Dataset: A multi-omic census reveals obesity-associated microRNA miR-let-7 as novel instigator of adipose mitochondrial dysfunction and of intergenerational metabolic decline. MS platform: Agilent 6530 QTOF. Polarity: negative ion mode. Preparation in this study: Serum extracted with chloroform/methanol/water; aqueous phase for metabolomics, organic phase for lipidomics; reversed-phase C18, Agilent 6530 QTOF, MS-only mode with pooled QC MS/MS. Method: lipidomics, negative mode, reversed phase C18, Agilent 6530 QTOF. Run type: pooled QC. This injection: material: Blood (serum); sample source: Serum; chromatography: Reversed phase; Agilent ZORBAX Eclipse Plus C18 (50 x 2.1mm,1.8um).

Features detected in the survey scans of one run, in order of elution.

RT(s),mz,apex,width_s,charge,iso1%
655,192.959,6.4e2,15,-,-
655,483.131,5.8e2,10,-,-
655,889.005,4.5e2,3,-,-
656,101.000,1.1e3,11,-,-
656,499.041,9.1e2,12,-,-
656,438.966,9.0e2,10,-,-
656,130.944,8.6e2,53,-,-
656,560.992,7.7e2,17,-,-
656,704.008,5.3e2,4,-,-
656,187.096,5.2e2,7,-,-
656,435.162,5.1e2,7,-,-
656,676.977,4.6e2,4,-,-
656,367.357,4.5e2,7,-,-
656,465.989,4.3e2,8,-,-
658,389.290,9.5e2,39,-,-
658,301.007,8.6e2,11,-,-
658,212.097,6.5e2,12,-,-
658,924.970,4.5e2,10,-,-
658,373.204,4.3e2,4,-,-
658,279.235,1.2e3,7,-,-
658,982.996,8.6e2,4,-,-
658,401.139,6.9e2,6,-,-
658,895.017,5.9e2,7,-,-
658,540.001,5.5e2,6,-,-
658,744.999,5.3e2,7,-,-
658,528.449,4.6e2,39,-,-
658,1648.971,4.6e2,4,-,-
658,568.991,4.4e2,6,-,-
658,918.848,3.9e2,5,-,-
658,309.173,1.3e3,8,-,-
658,253.034,8.6e2,4,-,-
658,337.232,7.7e2,12,-,-
658,113.101,7.2e2,15,-,-
658,865.018,6.0e2,24,-,-
658,908.997,5.0e2,5,-,-
658,1054.979,4.2e2,5,-,-
659,101.005,1.1e3,4,-,-
659,256.236,1.1e3,31,-,-
659,956.978,9.8e2,74,-,-
659,341.110,9.7e2,10,-,-
659,504.132,6.4e2,67,-,-
659,839.022,6.0e2,51,-,-
659,622.003,5.8e2,16,-,-
659,851.002,5.1e2,8,-,-
659,896.974,4.7e2,6,-,-
659,292.023,4.4e2,4,-,-
662,217.123,1.2e3,9,-,-
662,421.157,1.1e3,31,-,-
662,353.202,9.1e2,9,-,-
662,848.981,8.0e2,47,-,-
662,948.894,7.6e2,8,-,-
662,465.016,6.4e2,36,-,-
662,717.028,5.0e2,8,-,-
662,657.011,4.4e2,8,-,-
662,994.946,4.3e2,14,-,-
662,1080.977,4.2e2,9,-,-
662,818.989,4.1e2,7,-,-
662,359.001,1.0e3,4,-,-
662,376.098,9.1e2,6,-,-
662,732.986,7.0e2,7,-,-
662,308.002,6.8e2,7,-,-
662,948.998,6.2e2,16,-,-
662,269.245,5.4e2,3,-,-
662,538.017,5.3e2,9,-,-
662,760.980,5.1e2,11,-,-
662,778.988,4.7e2,5,-,-
662,156.031,4.6e2,4,-,-
662,225.020,1.2e3,8,-,-
662,396.991,5.6e2,7,-,-
662,456.025,4.7e2,6,-,-
662,587.003,1.2e3,64,-,-
662,240.096,9.2e2,36,-,-
662,478.990,8.9e2,33,-,-
662,441.007,8.5e2,4,-,-
662,553.033,8.3e2,4,-,-
662,975.918,6.6e2,5,-,-
662,464.130,6.4e2,6,-,-
662,997.008,5.8e2,24,-,-
662,612.317,4.2e2,13,-,-
662,271.090,4.2e2,4,-,-
663,182.990,6.1e2,3,-,-
663,373.200,4.5e2,6,-,-
663,113.989,1.0e3,14,-,-
663,602.974,1.0e3,74,-,-
663,482.153,8.6e2,34,-,-
663,297.081,8.5e2,10,-,-
663,489.284,7.8e2,76,-,-
663,197.964,7.4e2,17,-,-
663,725.002,6.4e2,20,-,-
663,294.179,6.1e2,27,-,-
663,958.982,5.1e2,4,-,-
663,1012.983,4.2e2,7,-,-
663,972.980,4.2e2,18,-,-
663,657.024,4.1e2,7,-,-
664,390.003,1.0e3,37,-,-
664,253.031,9.5e2,36,-,-
664,745.014,7.4e2,7,-,-
664,478.984,7.3e2,18,-,-
664,171.135,6.4e2,11,-,-
664,241.091,5.9e2,7,-,-
